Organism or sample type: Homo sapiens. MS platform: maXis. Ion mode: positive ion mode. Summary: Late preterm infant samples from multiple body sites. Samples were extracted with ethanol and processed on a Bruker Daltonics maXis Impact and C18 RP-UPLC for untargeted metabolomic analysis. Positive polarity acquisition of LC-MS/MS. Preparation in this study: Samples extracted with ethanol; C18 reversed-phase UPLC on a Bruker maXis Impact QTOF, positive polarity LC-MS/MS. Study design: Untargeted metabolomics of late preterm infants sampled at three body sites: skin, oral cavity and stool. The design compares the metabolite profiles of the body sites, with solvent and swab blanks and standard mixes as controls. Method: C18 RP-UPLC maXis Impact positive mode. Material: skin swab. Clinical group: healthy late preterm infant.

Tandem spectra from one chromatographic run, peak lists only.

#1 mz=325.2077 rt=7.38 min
m/z:
325.209; 269.141; 251.084
intensity:
100; 12; 2

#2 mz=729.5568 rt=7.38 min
m/z:
133.090; 177.118; 89.063; 183.217; 221.144; 315.300; 117.094; 85.104; 141.169; 227.244; 265.174; 99.120; 134.094; 271.269; 127.151; 175.101; 113.134; 178.121; 131.073; 406.271; 729.552; 87.048; 726.492; 680.455; 685.530; 727.491; 697.412; 663.487
intensity:
100; 53; 48; 14; 13; 11; 9; 7; 7; 7; 7; 7; 7; 6; 6; 6; 6; 5; 5; 5; 5; 5; 5; 5; 4; 4; 4; 4

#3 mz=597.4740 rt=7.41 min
m/z:
133.090; 89.063; 177.117; 85.104; 183.217; 221.144; 141.168; 415.269; 117.094; 134.093; 113.136; 362.245; 99.120; 318.216; 271.270; 384.256; 71.088; 131.074; 127.153; 111.120; 371.237; 340.730; 553.443; 178.118; 309.198; 597.476; 163.114; 594.414
intensity:
100; 53; 45; 15; 12; 10; 7; 7; 7; 6; 6; 6; 5; 5; 5; 5; 5; 4; 4; 4; 4; 3; 3; 3; 3; 3; 3; 2

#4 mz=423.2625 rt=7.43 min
m/z:
180.995; 152.999; 162.984; 199.005; 134.988; 237.059; 181.999
intensity:
100; 46; 32; 16; 10; 5; 5

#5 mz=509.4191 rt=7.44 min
m/z:
296.201; 133.090; 89.063; 177.117; 296.702; 85.104; 507.325; 327.212; 134.094; 297.203; 90.067; 274.188; 97.105; 221.144; 205.095; 441.166; 71.088; 183.218; 127.150; 298.199; 117.095; 151.102; 283.179; 113.135; 180.994; 333.197; 506.353; 460.308
intensity:
100; 86; 71; 43; 26; 18; 13; 9; 7; 6; 6; 6; 6; 6; 5; 5; 5; 5; 4; 4; 4; 4; 4; 4; 3; 3; 3; 3

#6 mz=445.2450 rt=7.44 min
m/z:
443.347; 445.245; 389.182; 315.106; 179.073; 259.041; 333.116
intensity:
100; 12; 5; 4; 3; 3; 2

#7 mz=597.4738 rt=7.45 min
m/z:
133.090; 89.063; 177.117; 384.257; 183.216; 384.757; 85.104; 127.152; 134.093; 178.118; 281.255; 141.168; 221.145; 117.094; 111.120; 299.264; 71.089; 113.137; 263.242; 245.235; 371.237; 131.073; 87.047; 415.265; 362.239; 385.260; 594.417; 90.066
intensity:
100; 68; 48; 34; 18; 14; 10; 8; 8; 7; 7; 7; 7; 7; 7; 6; 6; 6; 6; 6; 5; 5; 5; 5; 5; 5; 5; 5

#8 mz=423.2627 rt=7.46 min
m/z:
180.995; 152.999; 162.983; 199.006; 134.988; 237.058; 181.998
intensity:
100; 51; 35; 17; 11; 4; 4

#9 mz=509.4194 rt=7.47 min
m/z:
133.090; 89.063; 296.202; 177.117; 507.327; 296.704; 85.105; 327.209; 283.178; 71.087; 134.091; 183.213; 318.213; 274.194; 227.244; 127.151; 441.167; 271.270; 221.143; 117.096; 239.155; 83.090; 113.135; 367.092; 475.290; 195.127; 285.054; 99.120
intensity:
100; 71; 57; 37; 18; 16; 13; 10; 9; 7; 6; 6; 6; 6; 5; 5; 5; 5; 5; 5; 4; 4; 4; 3; 3; 3; 3; 3

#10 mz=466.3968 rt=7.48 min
m/z:
133.089; 89.062; 180.994; 177.116; 252.174; 85.104; 283.182; 199.006; 71.089; 153.000; 162.984; 161.068; 237.059; 239.156; 251.086; 183.215; 151.101; 274.186; 318.217; 111.120; 195.129; 253.179; 293.116; 178.123; 107.073; 431.261; 121.106; 113.136
intensity:
100; 86; 47; 32; 29; 19; 15; 13; 12; 9; 8; 8; 7; 7; 5; 5; 5; 5; 5; 4; 4; 4; 4; 4; 4; 4; 4; 3

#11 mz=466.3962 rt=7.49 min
m/z:
89.062; 133.090; 180.994; 177.117; 283.186; 85.104; 252.173; 199.005; 162.981; 237.060; 152.998; 71.090; 195.128; 107.075; 318.215; 239.158; 89.041; 134.094; 127.151; 255.073; 111.121; 183.215; 117.095; 431.253; 97.105; 333.200; 289.166; 180.950
intensity:
100; 91; 53; 32; 31; 25; 21; 15; 12; 10; 9; 8; 7; 7; 7; 6; 6; 5; 5; 5; 5; 5; 5; 5; 5; 4; 4; 4

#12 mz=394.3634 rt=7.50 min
m/z:
133.090; 89.063; 195.127; 151.099; 177.116; 85.105; 377.337; 207.015; 162.993; 181.048
intensity:
100; 81; 66; 33; 21; 16; 14; 14; 11; 10

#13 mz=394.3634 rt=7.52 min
m/z:
195.127; 133.089; 89.063; 151.102; 85.106; 377.339; 71.089; 230.158; 109.105; 251.052; 159.125; 95.087
intensity:
100; 74; 66; 40; 22; 21; 19; 19; 18; 16; 15; 12

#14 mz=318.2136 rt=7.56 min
m/z:
318.215; 251.086; 150.067; 207.060; 277.104; 149.064; 205.096; 233.073; 161.067; 163.034; 227.111; 181.040; 105.037; 145.022; 183.081; 225.069; 275.192; 189.049; 230.158; 296.194; 274.187; 151.073
intensity:
100; 56; 42; 32; 30; 25; 23; 22; 18; 17; 17; 14; 14; 13; 11; 10; 8; 8; 6; 6; 6; 5

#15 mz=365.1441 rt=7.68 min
m/z:
365.146; 243.107; 303.189; 174.995
intensity:
100; 7; 6; 6

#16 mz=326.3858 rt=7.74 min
m/z:
326.385; 186.225; 187.231; 184.211
intensity:
100; 22; 3; 3

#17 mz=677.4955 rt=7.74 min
m/z:
677.496; 365.145; 337.112; 366.148; 338.112; 675.480; 675.444; 133.091
intensity:
100; 23; 12; 5; 2; 1; 1; 1

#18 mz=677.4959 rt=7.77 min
m/z:
677.496; 365.144; 337.111; 366.147; 338.112; 675.477; 133.092; 675.411; 355.287; 365.074
intensity:
100; 28; 16; 5; 3; 1; 1; 1; 1; 1

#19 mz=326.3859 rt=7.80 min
m/z:
326.386; 186.226; 251.086; 184.211; 95.090; 187.230
intensity:
100; 22; 2; 2; 2; 2

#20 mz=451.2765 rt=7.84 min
m/z:
451.277; 395.214; 233.158; 449.329; 239.155; 205.163; 89.062; 435.335; 448.285; 448.327; 229.169; 215.150; 175.116; 383.336; 133.110; 449.256; 133.088; 97.104; 111.120
intensity:
100; 14; 9; 7; 7; 6; 5; 5; 5; 5; 5; 4; 4; 4; 4; 4; 3; 3; 3

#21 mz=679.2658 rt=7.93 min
m/z:
365.144; 337.111; 677.495; 366.145; 338.115; 367.151; 339.115
intensity:
100; 55; 50; 20; 8; 3; 2

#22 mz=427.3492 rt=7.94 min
m/z:
427.345; 381.324; 382.326; 135.119; 125.100; 273.229; 105.035; 225.173; 179.074; 225.082; 171.119; 383.333; 197.086
intensity:
100; 31; 10; 7; 6; 6; 5; 4; 4; 4; 3; 3; 3

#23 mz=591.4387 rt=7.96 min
m/z:
411.372; 589.441; 412.373; 591.444; 413.376; 429.384; 589.330; 81.072
intensity:
100; 89; 34; 8; 6; 5; 3; 2

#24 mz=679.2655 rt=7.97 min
m/z:
677.495; 365.144; 337.111; 366.146; 338.115
intensity:
100; 39; 20; 8; 4

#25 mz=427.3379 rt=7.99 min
m/z:
381.325; 340.281; 382.325; 425.330; 185.134; 159.123; 149.137; 162.983; 339.280; 341.285; 325.262
intensity:
100; 37; 22; 20; 19; 17; 16; 16; 14; 14; 14

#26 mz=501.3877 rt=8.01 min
m/z:
501.386; 499.378; 433.200; 165.092
intensity:
100; 4; 2; 2

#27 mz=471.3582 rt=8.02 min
m/z:
113.027; 411.341; 469.356; 453.353; 161.137; 369.319; 427.325; 437.357; 413.320; 185.007
intensity:
100; 56; 49; 48; 42; 36; 35; 33; 28; 28

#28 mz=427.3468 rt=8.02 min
m/z:
427.342; 340.280; 381.326; 145.103; 382.327; 339.280; 183.123; 425.328
intensity:
100; 10; 10; 8; 7; 6; 5; 5

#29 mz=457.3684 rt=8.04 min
m/z:
455.360; 421.356; 422.360; 437.349; 439.368; 175.150; 173.137; 403.344; 95.087; 135.120; 438.351; 133.104; 440.368; 419.333; 147.119; 187.149; 159.121; 149.132; 231.148; 143.085; 147.083; 161.138; 121.103; 203.186; 423.359; 191.187; 185.137; 193.161
intensity:
100; 48; 24; 23; 17; 9; 8; 8; 8; 8; 7; 7; 6; 6; 5; 5; 4; 4; 4; 3; 3; 3; 3; 3; 3; 3; 3; 3

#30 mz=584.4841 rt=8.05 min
m/z:
89.062; 133.090; 285.283; 177.116; 337.113; 483.379; 558.025; 581.392; 127.151
intensity:
100; 85; 62; 55; 52; 45; 36; 36; 35
